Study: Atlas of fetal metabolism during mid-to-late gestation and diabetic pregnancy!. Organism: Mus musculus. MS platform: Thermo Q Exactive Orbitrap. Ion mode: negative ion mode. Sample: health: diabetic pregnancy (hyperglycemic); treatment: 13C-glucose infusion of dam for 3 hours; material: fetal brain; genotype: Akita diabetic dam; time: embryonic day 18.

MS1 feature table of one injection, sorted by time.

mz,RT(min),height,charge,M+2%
307.164,2.19,1.5e4,-,-
149.026,2.24,5.2e4,-,-
139.005,2.24,5.0e4,-,-
206.020,2.24,3.9e4,-,-
206.138,2.24,2.0e4,-,-
192.101,2.24,1.6e4,-,-
121.022,2.29,6.8e4,-,-
189.074,2.29,3.1e4,-,-
184.988,2.29,2.4e4,-,-
171.112,2.29,1.6e4,-,-
121.013,2.34,1.2e5,-,-
121.042,2.34,9.2e4,-,-
121.023,2.34,8.3e4,-,-
296.080,2.34,7.6e4,-,-
121.032,2.34,7.2e4,-,-
121.031,2.34,4.5e4,-,-
121.033,2.34,2.9e4,-,-
121.010,2.34,2.7e4,-,-
166.045,2.34,2.6e4,-,-
252.035,2.34,2.1e4,-,-
138.985,2.34,1.4e4,-,-
116.926,2.40,1.3e5,-,-
185.080,2.40,1.3e5,-,-
232.117,2.40,3.8e4,-,-
127.049,2.40,3.2e4,-,-
188.033,2.40,2.9e4,-,-
904.546,2.40,1.6e4,-,-
188.984,2.45,1.3e5,-,-
121.063,2.45,2.8e4,-,-
279.055,2.45,2.7e4,-,-
77.038,2.45,2.7e4,-,-
142.955,2.45,2.5e4,-,-
183.064,2.45,2.3e4,-,-
121.045,2.45,2.1e4,-,-
88.002,2.45,1.5e4,-,-
304.076,2.51,8.7e4,1,-
277.058,2.51,8.4e4,-,-
411.185,2.51,7.1e4,1,-
130.929,2.51,4.6e4,-,-
114.934,2.51,3.1e4,-,-
174.021,2.51,2.5e4,-,-
144.043,2.51,1.8e4,-,-
121.014,2.56,7.3e4,-,-
123.900,2.56,4.5e4,-,-
146.026,2.56,4.4e4,-,-
257.076,2.56,4.1e4,-,-
479.211,2.56,2.2e4,-,-
132.927,2.56,2.1e4,-,-
285.071,2.56,1.7e4,-,-
709.012,2.56,1.7e4,-,-
125.898,2.56,1.5e4,-,-
116.932,2.56,1.5e4,-,-
253.078,2.56,1.4e4,-,-
121.038,2.61,2.1e5,-,-
242.981,2.61,4.0e4,-,-
210.006,2.61,3.4e4,-,-
105.934,2.61,2.6e4,-,-
184.950,2.61,2.5e4,-,-
160.947,2.61,1.4e4,-,-
156.941,2.61,1.3e4,-,-
188.937,2.67,4.5e4,-,-
144.010,2.67,3.6e4,-,-
355.095,2.67,2.9e4,-,-
276.053,2.67,1.9e4,-,-
268.069,2.67,1.6e4,-,-
224.091,2.67,1.4e4,-,-
125.898,2.67,1.3e4,-,-
206.045,2.72,1.6e5,-,-
151.049,2.72,1.3e5,-,-
250.035,2.72,1.3e5,-,-
122.965,2.72,7.2e4,-,-
290.027,2.72,4.6e4,-,-
100.021,2.72,3.7e4,-,-
166.955,2.72,2.7e4,-,-
228.930,2.72,2.0e4,-,-
421.165,2.72,2.0e4,-,-
436.100,2.72,2.0e4,-,-
278.112,2.72,1.7e4,-,-
211.035,2.72,1.5e4,-,-
259.128,2.72,1.1e4,-,-
377.139,2.77,4.8e4,-,-
197.021,2.77,4.2e4,-,-
199.016,2.77,3.4e4,-,-
215.045,2.77,3.2e4,-,-
272.017,2.77,3.2e4,-,-
312.009,2.77,3.1e4,-,-
167.052,2.77,2.5e4,-,-
113.034,2.83,1.4e5,-,-
177.021,2.83,1.3e5,-,-
151.005,2.83,9.2e4,-,-
182.954,2.83,6.9e4,-,-
187.107,2.83,4.3e4,-,-
137.033,2.83,3.0e4,-,-
140.976,2.83,2.9e4,-,-
343.061,2.83,2.5e4,-,-
184.951,2.83,2.5e4,-,-
204.031,2.83,2.4e4,-,-
188.000,2.83,1.8e4,-,-
361.043,2.83,1.5e4,-,-
217.117,2.88,9.3e4,-,-
